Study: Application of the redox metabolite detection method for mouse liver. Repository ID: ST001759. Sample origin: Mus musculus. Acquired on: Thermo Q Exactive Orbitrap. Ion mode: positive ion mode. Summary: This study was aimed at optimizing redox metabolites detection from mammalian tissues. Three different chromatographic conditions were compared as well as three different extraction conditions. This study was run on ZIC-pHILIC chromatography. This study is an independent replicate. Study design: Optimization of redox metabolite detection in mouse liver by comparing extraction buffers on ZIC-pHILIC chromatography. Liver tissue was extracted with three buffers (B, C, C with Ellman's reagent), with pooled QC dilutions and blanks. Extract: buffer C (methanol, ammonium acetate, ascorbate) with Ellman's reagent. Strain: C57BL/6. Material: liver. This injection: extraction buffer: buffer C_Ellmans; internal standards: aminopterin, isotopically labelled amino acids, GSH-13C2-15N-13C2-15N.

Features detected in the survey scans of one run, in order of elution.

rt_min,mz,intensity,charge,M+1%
3.24,128.071,5.5e4,-,-
3.24,139.018,4.9e4,-,-
3.24,90.091,4.6e4,-,-
3.24,452.394,4.6e4,-,-
3.24,448.349,4.4e4,-,-
3.24,309.227,4.0e4,-,-
3.24,127.075,3.8e4,-,-
3.24,84.620,3.8e4,-,-
3.27,170.092,1.2e5,-,-
3.27,431.384,9.1e4,-,-
3.27,808.737,7.1e4,-,-
3.27,123.066,6.8e4,-,-
3.27,422.338,5.9e4,-,-
3.27,928.831,5.4e4,-,-
3.27,177.066,5.4e4,-,-
3.27,203.183,4.8e4,-,-
3.27,107.070,4.6e4,-,-
3.27,432.238,4.2e4,-,-
3.29,472.915,2.3e5,1,26
3.29,148.043,1.2e5,-,-
3.29,123.020,1.2e5,-,-
3.29,203.139,1.1e5,-,-
3.29,416.373,1.0e5,-,-
3.29,628.551,7.8e4,-,-
3.29,146.081,7.7e4,-,-
3.29,302.196,7.3e4,-,-
3.29,102.099,5.2e4,-,-
3.29,461.168,5.1e4,-,-
3.29,901.803,5.0e4,-,-
3.29,167.107,4.4e4,-,-
3.29,326.378,4.0e4,-,-
3.29,731.605,3.8e4,-,-
3.29,247.227,3.0e4,-,-
3.32,144.065,9.8e4,-,-
3.32,171.186,5.2e4,-,-
3.32,354.124,4.0e4,-,-
3.34,451.265,1.1e5,-,-
3.34,600.520,1.1e5,-,-
3.34,142.123,9.3e4,-,-
3.34,141.066,5.5e4,-,-
3.34,103.955,4.1e4,-,-
3.34,251.046,3.4e4,-,-
3.37,178.123,1.3e5,-,-
3.37,251.090,1.2e5,-,-
3.37,161.092,6.6e4,-,-
3.37,182.190,4.5e4,-,-
3.37,916.833,4.0e4,-,-
3.39,900.858,1.4e5,1,39
3.39,269.095,1.2e5,-,-
3.39,175.133,8.4e4,-,-
3.39,873.921,7.9e4,-,-
3.39,834.753,5.2e4,-,-
3.39,428.189,5.0e4,-,-
3.39,115.112,4.8e4,-,-
3.39,252.078,4.7e4,-,-
3.39,233.092,4.0e4,-,-
3.39,173.119,3.5e4,-,-
3.39,195.178,3.4e4,-,-
3.39,237.169,3.1e4,-,-
3.39,809.741,2.8e4,-,-
3.42,233.174,3.8e4,-,-
3.42,306.300,3.3e4,-,-
3.42,177.140,3.2e4,-,-
3.44,226.144,1.8e5,-,-
3.44,191.121,5.5e4,-,-
3.44,115.075,3.7e4,-,-
3.47,427.116,1.5e5,1,28
3.47,868.887,1.4e5,-,-
3.47,449.969,8.3e4,-,-
3.47,502.041,6.3e4,-,-
3.47,214.180,6.1e4,-,-
3.47,140.054,5.1e4,-,-
3.47,523.955,4.9e4,-,-
3.47,188.092,4.0e4,-,-
3.49,532.015,8.2e4,-,-
3.49,577.414,4.3e4,-,-
3.49,107.070,4.2e4,-,-
3.49,126.055,3.9e4,-,-
3.49,382.207,3.9e4,-,-
3.49,284.331,3.4e4,-,-
3.51,229.154,1.2e5,-,-
3.51,440.943,8.6e4,-,-
3.51,362.211,3.5e4,-,-
3.51,279.134,3.2e4,-,-
3.51,111.493,2.6e4,-,-
3.54,410.940,1.8e5,-,-
3.54,836.914,1.6e5,1,37
3.54,147.076,4.4e4,-,-
3.54,790.620,4.3e4,-,-
3.54,199.046,4.2e4,-,-
3.54,223.052,3.0e4,-,-
3.56,188.067,2.0e5,-,-
3.56,239.175,1.7e5,1,20
3.56,156.040,1.3e5,-,-
3.56,125.096,1.2e5,-,-
3.56,233.150,8.4e4,-,-
3.56,253.118,6.4e4,-,-
3.56,143.107,4.2e4,-,-
3.56,428.952,3.2e4,-,-
3.56,378.358,2.9e4,-,-
